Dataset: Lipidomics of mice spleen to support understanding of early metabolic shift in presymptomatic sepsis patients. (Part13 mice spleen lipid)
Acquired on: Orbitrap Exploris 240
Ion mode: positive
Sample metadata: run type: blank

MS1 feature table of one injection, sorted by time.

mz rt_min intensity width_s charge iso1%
391.284 16.88 9.8e4 9 - -
643.151 16.88 8.3e4 6 - -
309.227 16.88 8.3e4 36 - -
732.447 16.88 7.9e4 22 - -
674.504 16.88 7.7e4 11 - -
236.168 16.88 7.3e4 12 - -
734.529 16.88 6.9e4 24 - -
520.437 16.88 6.7e4 5 - -
723.582 16.88 6.4e4 26 - -
800.716 16.88 6.4e4 13 - -
604.456 16.88 6.3e4 13 - -
1068.647 16.88 5.7e4 31 - -
280.890 16.88 5.6e4 47 - -
1034.824 16.88 5.3e4 6 - -
440.358 16.89 2.0e5 457 - -
203.086 16.89 1.8e5 5 - -
331.248 16.89 1.6e5 255 - -
740.553 16.89 1.5e5 5 - -
1331.311 16.89 1.2e5 3 - -
565.567 16.89 1.2e5 22 - -
732.546 16.89 1.2e5 41 - -
1353.246 16.89 1.1e5 3 - -
403.353 16.89 1.0e5 8 - -
513.419 16.89 1.0e5 20 - -
350.254 16.89 9.9e4 6 - -
732.617 16.89 9.8e4 7 - -
1007.724 16.89 9.7e4 18 - -
513.322 16.89 9.7e4 27 - -
389.112 16.89 9.5e4 20 - -
801.588 16.89 9.4e4 11 - -
624.138 16.89 8.6e4 20 - -
793.581 16.89 8.5e4 9 - -
691.507 16.89 8.5e4 5 - -
983.716 16.89 8.2e4 11 - -
464.431 16.89 7.9e4 18 - -
565.855 16.89 7.6e4 44 - -
993.742 16.89 7.5e4 41 - -
363.311 16.89 7.4e4 96 - -
661.495 16.89 7.1e4 11 - -
779.579 16.89 7.0e4 14 - -
281.905 16.89 6.5e4 109 - -
439.382 16.89 6.0e4 74 - -
274.274 16.90 1.7e5 455 - -
818.594 16.90 1.2e5 10 - -
587.366 16.90 1.1e5 11 - -
797.929 16.90 1.0e5 18 - -
746.561 16.90 8.8e4 45 - -
665.461 16.90 8.7e4 8 - -
816.098 16.90 8.5e4 6 - -
1024.621 16.90 8.3e4 36 - -
510.400 16.90 8.3e4 48 - -
477.302 16.90 7.2e4 6 - -
447.346 16.90 6.8e4 64 - -
631.393 16.90 6.1e4 18 - -
298.347 16.90 5.7e4 32 - -
584.438 16.90 5.7e4 28 - -
927.689 16.91 8.7e4 37 - -
1040.632 16.91 8.2e4 74 - -
578.437 16.91 6.9e4 12 - -
882.842 16.91 6.4e4 10 - -
673.414 16.91 6.1e4 4 - -
549.918 16.91 5.0e4 7 - -
788.579 16.92 8.2e4 12 - -
537.535 16.92 7.0e4 49 - -
792.573 16.92 5.2e4 5 - -
497.424 16.92 4.8e4 17 - -
869.648 16.93 7.7e4 17 - -
614.410 16.93 6.0e4 18 - -
659.481 16.93 5.1e4 6 - -
710.521 16.93 5.1e4 7 - -
305.303 16.94 6.1e4 69 - -
556.174 16.95 5.4e4 20 - -
847.619 16.96 6.1e4 11 - -
775.564 16.96 6.0e4 15 - -
281.052 16.96 5.0e4 7 - -
934.880 16.97 2.3e5 5 1 52
883.773 16.97 1.7e5 5 1 56
904.832 16.97 1.6e5 5 1 65
899.745 16.97 9.3e4 3 1 56
699.515 16.97 6.5e4 5 1 69
907.852 16.97 5.3e4 4 - -
925.761 16.97 5.2e4 3 - -
946.879 16.97 4.9e4 3 - -
895.334 16.97 4.8e4 6 - -
873.731 16.99 2.2e5 5 1 57
909.789 16.99 1.1e5 3 1 57
960.894 16.99 9.5e4 5 - -
672.490 16.99 6.9e4 6 - -
864.634 16.99 5.6e4 5 - -
492.884 16.99 5.1e4 30 - -
834.231 16.99 4.9e4 5 - -
791.587 17.00 6.8e4 5 - -
571.429 17.00 5.3e4 16 - -
985.728 17.00 4.8e4 6 - -
726.532 17.01 5.7e4 4 - -
615.455 17.02 7.3e4 8 - -
743.547 17.02 6.3e4 5 - -
820.601 17.03 6.1e4 15 - -
477.302 17.03 5.3e4 9 - -
652.412 17.05 5.5e4 15 - -
